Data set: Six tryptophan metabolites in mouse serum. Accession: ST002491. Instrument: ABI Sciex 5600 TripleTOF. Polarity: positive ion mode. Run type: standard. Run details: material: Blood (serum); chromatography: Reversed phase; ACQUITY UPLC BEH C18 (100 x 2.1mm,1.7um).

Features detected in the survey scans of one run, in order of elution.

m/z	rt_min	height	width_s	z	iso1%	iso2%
872.554	16.79	1.4e3	17	-	-	-
876.596	16.79	1.3e3	21	-	-	-
793.590	16.83	8.2e3	119	-	-	-
814.578	16.83	3.4e3	17	-	-	-
827.545	16.83	2.9e3	21	-	-	-
758.177	16.83	2.8e3	36	1	38	-
800.543	16.83	2.4e3	33	1	73	-
794.056	16.83	1.8e3	10	-	-	-
862.504	16.83	1.8e3	17	-	-	-
436.270	16.83	1.7e3	21	-	-	-
817.059	16.83	1.5e3	19	-	-	-
883.487	16.83	1.3e3	14	-	-	-
832.584	16.87	4.6e4	176	1	51	-
734.569	16.87	2.3e4	178	-	-	-
848.552	16.87	3.8e3	29	-	-	-
757.157	16.87	2.9e3	7	-	-	-
526.427	16.87	2.8e3	19	-	-	-
758.401	16.87	2.7e3	12	-	-	-
758.148	16.87	2.2e3	17	-	-	-
650.436	16.87	2.1e3	50	-	-	-
678.468	16.87	1.7e3	36	-	-	-
409.254	16.87	1.7e3	48	-	-	-
438.378	16.91	5.5e3	26	-	-	-
411.769	16.91	4.2e3	105	-	-	-
788.040	16.91	4.1e3	45	-	-	-
394.353	16.91	3.7e3	24	-	-	-
770.598	16.91	3.3e3	102	-	-	-
798.536	16.91	2.5e3	21	-	-	-
799.532	16.91	2.3e3	26	-	-	-
770.553	16.91	2.2e3	29	-	-	-
783.638	16.91	1.8e3	24	-	-	-
526.436	16.91	1.7e3	19	-	-	-
355.282	16.91	1.4e3	17	-	-	-
443.335	16.95	5.6e3	21	-	-	-
850.570	16.95	4.7e3	17	-	-	-
399.309	16.95	4.4e3	19	1	32	-
487.360	16.95	2.5e3	17	1	47	-
801.040	16.95	2.4e3	12	2	74	-
816.569	16.95	2.3e3	12	-	-	-
570.461	16.95	2.1e3	14	-	-	-
829.559	16.95	2.1e3	17	-	-	-
395.356	16.95	1.7e3	14	-	-	-
898.574	16.99	1.8e3	12	-	-	-
822.569	16.99	1.8e3	14	-	-	-
741.529	16.99	1.8e3	40	-	-	-
752.565	16.99	1.5e3	43	-	-	-
758.162	17.03	4.0e3	48	-	-	-
850.579	17.03	3.6e3	185	-	-	-
789.544	17.03	2.7e3	62	-	-	-
392.281	17.03	2.0e3	100	-	-	-
797.531	17.03	1.6e3	17	-	-	-
894.606	17.03	1.6e3	36	-	-	-
780.046	17.03	1.5e3	24	-	-	-
184.072	17.03	1.3e3	14	-	-	-
482.405	17.07	5.0e3	19	-	-	-
767.574	17.07	3.1e3	29	-	-	-
771.596	17.07	2.5e3	36	-	-	-
397.383	17.07	2.3e3	17	-	-	-
821.533	17.07	2.3e3	14	-	-	-
838.514	17.07	2.1e3	29	-	-	-
825.052	17.07	2.0e3	24	1	75	-
439.382	17.07	1.9e3	17	-	-	-
421.349	17.07	1.5e3	21	-	-	-
403.785	17.07	1.4e3	19	-	-	-
444.338	17.07	1.3e3	21	-	-	-
786.591	17.11	2.7e4	211	1	27	-
735.572	17.11	1.2e4	157	-	-	-
842.580	17.11	1.8e3	29	-	-	-
421.257	17.11	1.6e3	45	-	-	-
796.516	17.11	1.3e3	14	-	-	-
771.574	17.15	5.2e3	19	-	-	-
798.592	17.15	4.6e3	26	-	-	-
788.542	17.15	4.4e3	29	-	-	-
822.597	17.15	4.1e3	17	-	-	-
782.090	17.15	3.9e3	17	-	-	-
781.049	17.15	3.4e3	12	-	-	-
786.532	17.15	3.1e3	40	-	-	-
341.179	17.15	1.9e3	29	-	-	-
848.528	17.15	1.6e3	10	1	78	-
706.470	17.15	1.5e3	21	-	-	-
256.263	17.19	3.3e3	7	-	-	-
781.063	17.19	2.3e3	24	-	-	-
852.588	17.19	2.1e3	17	-	-	-
777.553	17.19	2.0e3	19	-	-	-
800.049	17.19	1.9e3	14	-	-	-
392.780	17.19	1.8e3	26	-	-	-
792.587	17.23	1.4e4	119	-	-	-
791.574	17.23	4.8e3	19	-	-	-
786.523	17.23	4.4e3	7	-	-	-
757.556	17.23	3.9e3	19	-	-	-
831.575	17.23	3.3e3	19	-	-	-
816.581	17.23	2.4e3	19	-	-	-
851.537	17.23	2.1e3	24	-	-	-
825.539	17.23	1.9e3	21	-	-	-
359.314	17.23	1.6e3	10	-	-	-
796.584	17.27	7.0e3	52	-	-	-
837.611	17.27	5.2e3	12	-	-	-
779.549	17.27	4.6e3	31	-	-	-
791.585	17.27	2.9e3	19	-	-	-
400.272	17.27	2.9e3	90	2	55	-
